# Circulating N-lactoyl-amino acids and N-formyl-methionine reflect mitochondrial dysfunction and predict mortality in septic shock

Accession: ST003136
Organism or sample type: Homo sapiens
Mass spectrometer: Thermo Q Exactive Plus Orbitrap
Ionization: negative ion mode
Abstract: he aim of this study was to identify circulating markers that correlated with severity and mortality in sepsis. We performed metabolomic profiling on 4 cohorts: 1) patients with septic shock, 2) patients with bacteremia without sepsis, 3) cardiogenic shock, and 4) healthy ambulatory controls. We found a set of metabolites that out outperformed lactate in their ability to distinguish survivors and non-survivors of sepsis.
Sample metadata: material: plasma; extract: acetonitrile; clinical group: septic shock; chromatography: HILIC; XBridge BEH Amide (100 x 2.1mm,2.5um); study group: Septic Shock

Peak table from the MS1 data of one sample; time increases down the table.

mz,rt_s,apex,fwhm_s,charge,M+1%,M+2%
199.058,278,1.2e5,13,-,-,-
430.005,278,1.2e5,7,-,-,-
410.060,278,1.1e5,6,-,-,-
156.053,278,1.1e5,13,-,-,-
368.050,278,1.1e5,7,-,-,-
316.052,278,9.6e4,5,-,-,-
328.107,278,9.3e4,6,-,-,-
212.002,278,8.1e4,6,-,-,-
319.021,278,7.8e4,6,-,-,-
498.014,278,7.2e4,7,-,-,-
124.023,278,5.4e4,5,-,-,-
431.985,278,5.3e4,5,-,-,-
113.061,278,4.6e4,12,-,-,-
197.082,278,4.1e4,5,-,-,-
114.056,278,4.0e4,30,-,-,-
76.970,278,3.9e4,13,-,-,-
432.001,278,3.8e4,5,-,-,-
127.051,278,3.6e4,19,-,-,-
176.093,280,1.0e6,6,1,8,-
173.057,280,3.0e5,12,-,-,-
202.109,280,2.8e5,6,-,-,-
94.981,280,2.1e5,49,-,-,-
301.653,280,2.1e5,5,-,-,-
246.125,280,1.3e5,12,-,-,-
283.030,280,1.2e5,7,-,-,-
326.125,280,1.2e5,7,-,-,-
159.078,280,1.1e5,8,-,-,-
267.578,280,1.1e5,11,-,-,-
483.151,280,1.1e5,7,-,-,-
359.056,280,9.4e4,8,-,-,-
210.077,280,9.2e4,6,-,-,-
100.986,280,9.0e4,23,-,-,-
217.119,280,9.0e4,8,-,-,-
339.111,280,8.0e4,11,-,-,-
651.246,280,7.5e4,6,-,-,-
250.076,280,7.4e4,7,-,-,-
148.040,280,7.0e4,12,-,-,-
332.145,280,5.5e4,5,-,-,-
451.988,280,5.4e4,6,-,-,-
178.072,280,5.1e4,5,-,-,-
497.129,280,3.7e4,6,-,-,-
72.999,280,3.6e4,10,-,-,-
197.039,280,3.5e4,5,-,-,-
244.585,281,7.7e5,12,2,24,-
154.062,281,4.4e5,7,-,-,-
291.109,281,1.7e5,6,-,-,-
197.056,281,1.6e5,13,2,28,-
320.131,281,1.0e5,12,-,-,-
384.113,281,9.0e4,13,-,-,-
274.120,281,6.6e4,11,-,-,-
198.114,281,6.5e4,7,-,-,-
342.102,281,5.4e4,12,-,-,-
604.313,281,4.3e4,9,-,-,-
209.057,282,9.2e5,6,1,11,-
399.130,282,2.3e5,7,1,21,-
225.088,282,1.6e5,8,-,-,-
245.034,282,1.1e5,5,-,-,-
173.082,282,5.0e4,26,-,-,-
317.093,282,4.3e4,7,-,-,-
182.989,282,3.8e4,24,-,-,-
245.043,283,4.0e5,9,1,9,32
202.040,283,2.8e5,6,-,-,-
226.058,283,1.9e5,8,-,-,-
546.130,283,1.7e5,6,-,-,-
272.562,283,1.3e5,6,-,-,-
286.017,283,1.2e5,5,-,-,-
266.014,283,1.2e5,11,-,-,-
244.006,283,8.8e4,6,-,-,-
739.188,283,7.6e4,6,-,-,-
233.039,283,7.3e4,8,-,-,-
201.113,283,7.2e4,7,-,-,-
199.098,283,6.4e4,8,-,-,-
204.014,284,5.0e5,12,-,-,-
142.087,284,3.1e5,6,-,-,-
140.029,284,3.0e5,5,-,-,-
226.070,284,1.5e5,7,-,-,-
199.072,284,7.6e4,7,-,-,-
504.133,284,6.4e4,6,-,-,-
173.093,284,6.0e4,6,-,-,-
235.082,284,4.1e4,13,-,-,-
284.051,284,3.7e4,7,-,-,-
624.339,285,8.7e5,6,1,41,-
157.025,285,4.1e5,6,-,-,-
171.041,285,3.3e5,7,-,-,-
343.187,285,1.9e5,6,-,-,-
403.122,285,1.7e5,7,-,-,-
259.013,285,1.5e5,7,-,-,-
147.066,285,1.5e5,7,-,-,-
646.321,285,1.4e5,5,-,-,-
577.068,285,1.0e5,8,-,-,-
205.119,285,7.4e4,7,-,-,-
145.063,285,6.9e4,17,-,-,-
123.056,285,4.7e4,39,-,-,-
392.093,285,4.5e4,11,-,-,-
184.059,285,3.8e4,5,-,-,-
126.905,285,3.4e4,15,-,-,-
112.015,287,3.9e5,9,-,-,-
214.102,287,3.6e5,5,-,-,-
111.031,287,3.5e5,9,-,-,-
673.192,287,3.5e5,6,1,26,-
